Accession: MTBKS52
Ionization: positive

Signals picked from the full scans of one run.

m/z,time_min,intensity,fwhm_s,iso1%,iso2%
113.966,7.43,4.7e1,7,-,-
159.972,7.43,3.1e1,7,-,-
154.997,7.43,2.5e1,4,-,-
143.964,7.43,2.2e1,2,-,-
241.864,7.44,8.4e0,4,-,-
100.511,7.45,2.8e1,12,-,-
102.092,7.46,9.7e0,5,-,-
211.131,7.48,4.1e0,3,-,-
143.043,7.49,6.1e0,4,-,-
112.978,7.49,5.2e0,5,-,-
156.971,7.50,2.5e1,4,-,-
112.521,7.51,1.4e1,7,-,-
154.989,7.52,2.5e1,5,-,-
113.011,7.52,1.0e1,6,-,-
143.967,7.53,1.7e1,8,-,-
139.020,7.53,9.1e0,4,-,-
128.955,7.53,4.0e1,6,-,-
113.968,7.54,4.3e1,7,-,-
184.991,7.54,3.0e1,4,-,-
130.015,7.54,1.3e1,5,-,-
147.121,7.55,1.6e1,6,-,-
115.971,7.55,7.1e0,8,-,-
157.034,7.56,8.7e0,4,-,-
171.998,7.57,2.7e1,7,-,-
141.962,7.59,5.7e1,7,-,-
159.973,7.60,2.8e1,6,-,-
149.951,7.60,1.7e1,7,-,-
113.018,7.60,1.3e1,5,-,-
186.965,7.61,9.7e1,5,-,-
182.983,7.61,2.9e1,4,-,-
110.524,7.61,8.5e0,4,-,-
145.947,7.62,1.4e1,3,-,-
391.327,7.62,6.1e0,4,-,-
112.527,7.64,1.1e1,4,-,-
156.976,7.65,2.1e1,4,-,-
111.516,7.65,1.5e1,4,-,-
101.045,7.65,6.1e0,4,-,-
102.027,7.67,2.0e1,4,-,-
112.019,7.70,6.3e1,10,-,-
139.033,7.70,9.4e0,4,-,-
143.042,7.70,7.8e0,7,-,-
285.154,7.70,7.2e0,5,-,-
137.141,7.71,1.6e1,5,-,-
171.997,7.72,3.1e1,5,-,-
102.036,7.72,1.1e1,5,-,-
115.972,7.72,1.0e1,8,-,-
102.514,7.72,6.1e0,3,-,-
100.012,7.73,7.0e0,6,-,-
128.955,7.74,3.6e1,6,-,-
143.962,7.74,1.9e1,4,-,-
303.868,7.74,6.6e0,4,-,-
186.963,7.75,1.0e2,3,-,-
147.047,7.76,6.1e0,6,-,-
113.967,7.77,4.1e1,7,-,-
102.009,7.78,9.8e0,4,-,-
130.012,7.79,1.9e1,4,-,-
128.977,7.80,2.0e1,5,-,-
139.017,7.81,1.4e1,3,-,-
117.934,7.81,7.1e0,3,-,-
101.508,7.81,4.1e0,3,-,-
102.041,7.81,7.0e0,4,-,-
126.971,7.84,7.1e0,5,-,-
283.905,7.85,3.0e0,6,-,-
113.965,7.86,3.9e1,5,-,-
158.008,7.89,3.9e1,7,-,-
201.014,7.89,1.9e1,5,-,-
101.067,7.89,9.7e0,6,-,-
113.027,7.92,8.1e0,5,-,-
112.018,7.92,8.6e1,3,-,-
186.965,7.93,1.0e2,9,-,-
257.219,7.93,2.2e1,4,-,-
234.960,7.93,8.7e0,8,-,-
109.026,7.93,7.6e0,5,-,-
117.967,7.93,6.1e0,5,-,-
641.256,7.94,1.2e1,5,-,-
100.510,7.95,2.0e1,4,-,-
739.206,7.95,4.1e0,5,-,-
608.326,7.97,2.7e1,5,-,-
679.254,7.97,2.9e1,3,-,-
144.979,7.98,7.2e0,5,-,-
286.900,7.98,5.1e0,3,-,-
129.043,7.99,1.1e1,5,-,-
102.029,8.00,1.6e1,3,-,-
126.979,8.00,6.1e0,5,-,-
171.995,8.01,3.4e1,6,-,-
153.993,8.01,1.2e1,4,-,-
112.522,8.02,1.4e1,4,-,-
101.059,8.02,7.1e0,4,-,-
113.969,8.02,5.2e1,7,-,-
110.022,8.03,6.2e1,25,-,-
125.972,8.03,5.1e0,4,-,-
142.996,8.06,5.1e0,5,-,-
125.988,8.07,7.1e0,7,-,-
141.967,8.08,5.6e1,4,-,-
147.968,8.09,1.6e1,6,-,-
101.074,8.10,1.2e1,5,-,-
113.024,8.10,1.0e1,3,-,-
114.977,8.10,9.5e0,7,-,-
100.511,8.11,2.7e1,6,-,-
165.983,8.12,7.1e0,5,-,-
125.962,8.13,8.1e0,4,-,-
139.029,8.13,1.6e1,4,-,-
129.046,8.13,8.1e0,4,-,-
258.890,8.14,2.5e1,4,-,-
159.966,8.14,2.3e1,5,-,-
111.521,8.14,2.0e1,6,-,-
200.993,8.15,9.9e0,4,-,-
169.981,8.16,1.9e1,13,-,-
101.037,8.19,6.7e0,4,-,-
128.956,8.19,4.8e1,10,-,-
201.011,8.19,1.6e1,5,-,-
182.985,8.20,3.1e1,6,-,-
141.966,8.21,5.1e1,4,-,-
110.018,8.21,3.9e1,4,-,-
102.025,8.23,1.6e1,3,-,-
282.893,8.24,7.1e0,5,-,-
114.980,8.24,9.1e0,4,-,-
101.508,8.25,6.1e0,4,-,-
331.905,8.26,3.0e0,3,-,-
156.975,8.28,3.6e1,5,-,-
100.510,8.29,2.7e1,11,-,-
109.025,8.30,4.1e0,4,-,-
171.993,8.30,2.7e1,4,-,-
139.036,8.30,1.1e1,7,-,-
145.950,8.31,1.9e1,5,-,-
113.967,8.32,4.6e1,14,-,-
102.013,8.32,9.3e0,5,-,-
275.871,8.32,6.1e0,5,-,-
111.959,8.32,4.1e0,4,-,-
172.977,8.33,2.6e1,3,-,-
110.522,8.33,7.6e0,4,-,-
141.964,8.34,6.5e1,6,-,-
109.521,8.34,5.1e0,5,-,-
111.521,8.35,2.6e1,10,-,-
102.510,8.35,5.1e0,5,-,-
102.027,8.37,1.2e1,5,-,-
241.892,8.40,3.6e1,10,-,-
113.014,8.40,1.3e1,5,-,-
126.978,8.40,8.1e0,5,-,-
127.968,8.40,4.6e0,4,-,-
128.959,8.41,4.5e1,12,-,-
111.809,8.41,3.0e0,6,-,-
182.987,8.41,3.2e1,5,-,-
139.998,8.41,1.1e1,3,-,-
112.018,8.43,7.7e1,28,-,-
126.960,8.44,8.1e0,4,-,-
171.998,8.45,2.9e1,5,-,-
201.014,8.45,2.1e1,6,-,-
1461.540,8.45,7.1e0,5,-,-
100.512,8.46,2.2e1,7,-,-
158.003,8.46,3.1e1,7,-,-
143.042,8.46,9.1e0,3,-,-
111.980,8.48,1.0e1,5,-,-
100.021,8.48,6.1e0,4,-,-
110.522,8.48,5.1e0,4,-,-
126.969,8.52,8.8e0,6,-,-
139.024,8.54,1.4e1,7,-,-
101.072,8.55,1.3e1,3,-,-
102.008,8.57,9.0e0,4,-,-
274.874,8.58,5.1e0,2,-,-
142.967,8.59,8.1e0,4,-,-
141.961,8.60,5.8e1,5,-,-
201.006,8.60,1.7e1,4,-,-
100.017,8.60,7.1e0,5,-,-
147.052,8.61,5.9e0,4,-,-
147.978,8.62,1.1e1,4,-,-
156.973,8.63,3.0e1,9,-,-
159.970,8.63,2.8e1,7,-,-
145.937,8.63,1.5e1,5,-,-
114.975,8.64,9.1e0,4,-,-
112.519,8.65,1.7e1,9,-,-
176.977,8.65,8.2e0,4,-,-
143.048,8.65,8.1e0,5,-,-
158.006,8.66,4.3e1,15,-,-
188.985,8.66,9.1e0,3,-,-
234.951,8.66,7.1e0,3,-,-
231.922,8.66,3.0e0,3,-,-
100.510,8.67,2.9e1,14,-,-
200.995,8.67,1.3e1,3,-,-
171.993,8.68,3.1e1,4,-,-
113.968,8.70,4.6e1,7,-,-
172.996,8.70,9.6e0,3,-,-
110.022,8.71,5.9e1,15,-,-
282.227,8.72,4.1e0,7,-,-
139.025,8.74,1.6e1,3,-,-
147.990,8.74,5.7e0,4,-,-
102.527,8.75,5.1e0,5,-,-
145.926,8.76,1.3e1,3,-,-
131.970,8.78,8.1e0,5,-,-
111.518,8.79,2.2e1,5,-,-
153.979,8.79,1.1e1,2,-,-
114.979,8.81,1.0e1,3,-,-
115.960,8.81,5.6e0,5,-,-
141.965,8.82,6.5e1,4,-,-
113.013,8.82,1.6e1,6,-,-
110.020,8.83,5.4e1,5,-,-
113.968,8.84,4.6e1,18,-,-
154.966,8.85,1.0e1,4,-,-
166.001,8.86,7.1e0,3,-,-
110.536,8.87,5.2e0,9,-,-
110.018,8.88,5.2e1,6,-,-
152.971,8.88,4.1e0,4,-,-
1711.277,8.88,3.0e0,5,-,-
145.926,8.89,1.8e1,5,-,-
126.969,8.90,1.3e1,6,-,-
110.024,8.91,5.8e1,8,-,-
112.519,8.91,2.0e1,10,-,-
140.955,8.91,9.1e0,6,-,-
102.048,8.91,6.9e0,4,-,-
130.970,8.93,9.2e1,8,-,-
111.524,8.94,3.8e1,12,-,-
130.010,8.94,1.7e1,5,-,-
112.020,8.96,1.0e2,13,-,-
130.973,8.96,1.0e2,7,-,-
201.014,8.96,2.3e1,5,-,-
142.963,8.96,1.2e1,4,-,-
158.003,8.97,3.7e1,4,-,-
187.965,8.97,1.2e1,3,-,-
112.526,8.97,9.1e0,5,-,-
143.965,8.98,2.4e1,6,-,-
147.975,8.98,1.3e1,6,-,-
101.045,8.98,9.6e0,5,-,-
192.986,9.03,4.1e0,5,-,-
106.085,9.04,4.1e0,3,-,-
467.230,9.05,7.2e1,3,-,-
105.066,9.05,3.3e1,4,-,-
795.346,9.06,8.7e1,4,-,-
158.008,9.06,3.1e1,5,-,-
102.028,9.06,1.9e1,5,-,-
121.069,9.07,4.6e1,8,-,-
222.057,9.07,2.6e1,4,-,-
101.075,9.07,2.0e1,5,-,-
139.985,9.07,1.5e1,2,-,-
366.029,9.07,1.3e1,6,-,-
155.011,9.08,1.9e1,3,-,-
147.066,9.08,1.2e1,4,-,-
486.103,9.09,6.9e1,7,-,-
791.374,9.09,1.3e1,6,-,-
115.968,9.09,1.2e1,9,-,-
128.952,9.12,3.4e1,8,-,-
199.996,9.12,1.8e1,5,-,-
142.990,9.12,1.4e1,9,-,-
139.987,9.13,2.0e1,2,-,-
102.031,9.14,1.6e1,4,-,-
102.101,9.14,8.1e0,4,-,-
288.309,9.16,1.5e1,5,-,-
172.003,9.17,3.3e1,8,-,-
288.265,9.17,1.0e1,5,-,-
153.989,9.18,1.2e1,4,-,-
110.022,9.20,5.6e1,19,-,-
115.983,9.20,8.1e0,7,-,-
156.974,9.23,2.8e1,3,-,-
186.965,9.23,9.0e1,3,-,-
130.009,9.23,1.5e1,7,-,-
101.072,9.25,1.8e1,7,-,-
148.975,9.25,6.1e0,3,-,-
128.955,9.27,4.6e1,8,-,-
140.958,9.27,1.2e1,3,-,-
113.968,9.29,4.3e1,11,-,-
111.527,9.29,2.5e1,5,-,-
236.944,9.29,1.8e1,4,-,-
202.981,9.29,8.1e0,5,-,-
143.966,9.29,2.8e1,4,-,-
101.043,9.29,5.1e0,4,-,-
112.520,9.31,2.1e1,10,-,-
113.015,9.33,1.5e1,3,-,-
110.524,9.33,1.1e1,5,-,-
282.908,9.33,9.1e0,6,-,-
141.966,9.34,6.2e1,5,-,-
165.978,9.34,5.1e0,3,-,-
101.506,9.34,5.1e0,5,-,-
102.035,9.35,1.4e1,3,-,-
258.897,9.36,2.1e1,3,-,-
144.998,9.36,6.1e0,6,-,-
130.970,9.37,9.5e1,27,-,-
100.511,9.42,3.4e1,25,-,-
145.931,9.42,1.1e1,6,-,-
114.974,9.42,7.1e0,5,-,-
111.984,9.43,1.5e1,5,-,-
125.959,9.43,5.1e0,6,-,-
201.015,9.44,1.9e1,6,-,-
169.984,9.44,1.4e1,5,-,-
186.960,9.45,8.3e1,6,-,-
113.969,9.45,4.2e1,15,-,-
111.521,9.45,2.9e1,7,-,-
159.965,9.45,2.4e1,8,-,-
199.989,9.45,1.7e1,7,-,-
110.023,9.47,6.1e1,12,-,-
158.007,9.50,2.9e1,5,-,-
117.934,9.50,6.1e0,5,-,-
113.015,9.50,2.0e1,5,-,-
128.955,9.51,4.3e1,5,-,-
114.976,9.52,1.0e1,3,-,-
126.965,9.52,1.0e1,5,-,-
183.979,9.52,8.5e0,4,-,-
141.967,9.53,6.2e1,4,-,-
102.085,9.54,6.1e0,7,-,-
109.026,9.56,6.1e0,4,-,-
187.966,9.57,1.2e1,4,-,-
172.983,9.58,2.2e1,4,-,-
234.962,9.58,7.1e0,4,-,-
100.010,9.60,1.1e1,5,-,-
140.965,9.61,9.6e0,5,-,-
176.967,9.61,8.1e0,4,-,-
113.010,9.63,1.4e1,4,-,-
113.017,9.64,1.5e1,4,-,-
139.995,9.65,2.0e1,7,-,-
201.002,9.66,1.4e1,6,-,-
115.972,9.66,1.3e1,3,-,-
143.969,9.67,2.2e1,7,-,-
102.097,9.67,8.1e0,5,-,-
171.155,9.67,4.1e0,6,-,-
130.971,9.69,8.1e1,40,-,-
391.277,9.69,8.1e0,4,-,-
110.521,9.70,1.3e1,6,-,-
101.012,9.72,8.1e0,5,-,-
287.915,9.72,3.0e0,3,-,-
172.003,9.72,3.0e1,5,-,-
154.997,9.72,2.3e1,5,-,-
139.026,9.72,1.9e1,3,-,-
159.964,9.72,1.9e1,9,-,-
113.969,9.74,4.6e1,12,-,-
111.523,9.74,3.3e1,16,-,-
112.528,9.74,2.1e1,8,-,-
149.952,9.75,1.4e1,9,-,-
243.886,9.77,1.1e1,6,-,-
117.968,9.77,4.1e0,3,-,-
110.022,9.78,6.2e1,11,-,-
128.959,9.78,4.4e1,3,-,-
139.983,9.78,1.9e1,5,-,-
171.999,9.79,2.8e1,5,-,-
143.961,9.80,2.7e1,4,-,-
172.999,9.80,1.0e1,6,-,-
153.976,9.81,1.4e1,5,-,-
102.030,9.81,1.3e1,8,-,-
119.068,9.81,8.1e0,4,-,-
102.092,9.83,8.1e0,5,-,-
236.944,9.85,2.2e1,5,-,-
165.995,9.87,1.1e1,4,-,-
110.529,9.87,5.8e0,4,-,-
102.007,9.87,5.1e0,3,-,-
113.965,9.88,3.8e1,8,-,-
101.511,9.88,6.1e0,4,-,-
114.015,9.90,6.1e0,9,-,-
138.981,9.90,3.6e0,4,-,-
204.972,9.91,3.4e0,5,-,-
141.965,9.92,7.6e1,21,-,-
113.020,9.92,1.8e1,4,-,-
139.990,9.93,2.2e1,3,-,-
130.004,9.94,1.3e1,4,-,-
186.965,9.94,1.0e2,11,-,-
111.522,9.95,3.0e1,6,-,-
139.031,9.95,7.5e0,3,-,-
187.984,9.95,7.1e0,3,-,-
170.000,9.96,8.1e0,4,-,-
182.983,9.97,3.2e1,5,-,-
100.514,9.97,3.1e1,15,-,-
111.979,9.98,1.3e1,4,-,-
171.999,9.99,2.4e1,5,-,-
129.060,9.99,6.1e0,5,-,-
117.964,10.00,6.1e0,3,-,-
113.970,10.00,3.9e1,5,-,-
155.019,10.00,1.1e1,6,-,-
110.021,10.01,6.2e1,14,-,-
100.510,10.01,3.2e1,12,-,-
141.006,10.01,1.5e1,4,-,-
144.994,10.02,6.8e0,4,-,-
138.980,10.02,4.6e0,4,-,-
101.068,10.03,1.0e1,3,-,-
113.010,10.05,1.5e1,4,-,-
112.525,10.07,2.3e1,4,-,-
142.986,10.08,1.3e1,5,-,-
109.518,10.09,6.1e0,4,-,-
201.005,10.10,1.8e1,6,-,-
139.981,10.10,1.2e1,3,-,-
140.004,10.10,1.1e1,4,-,-
110.532,10.10,7.1e0,7,-,-
128.953,10.11,2.4e1,4,-,-
200.005,10.11,1.4e1,2,-,-
106.042,10.12,3.0e0,4,-,-
141.965,10.13,7.5e1,10,-,-
113.966,10.13,3.8e1,16,-,-
415.198,10.13,1.0e1,4,-,-
101.512,10.13,8.0e0,3,-,-
143.970,10.14,2.8e1,4,-,-
112.957,10.15,8.1e0,8,-,-
109.014,10.15,4.1e0,4,-,-
100.011,10.16,1.5e1,4,-,-
148.962,10.16,4.1e0,4,-,-
101.068,10.17,1.3e1,3,-,-
129.033,10.17,7.1e0,6,-,-
381.262,10.18,5.8e1,4,-,-
201.017,10.19,2.2e1,10,-,-
128.958,10.22,3.2e1,6,-,-
415.235,10.23,1.0e1,4,-,-
191.178,10.23,9.9e0,5,-,-
188.982,10.24,5.1e0,7,-,-
112.524,10.25,2.2e1,3,-,-
113.016,10.25,1.9e1,8,-,-
159.966,10.25,1.8e1,4,-,-
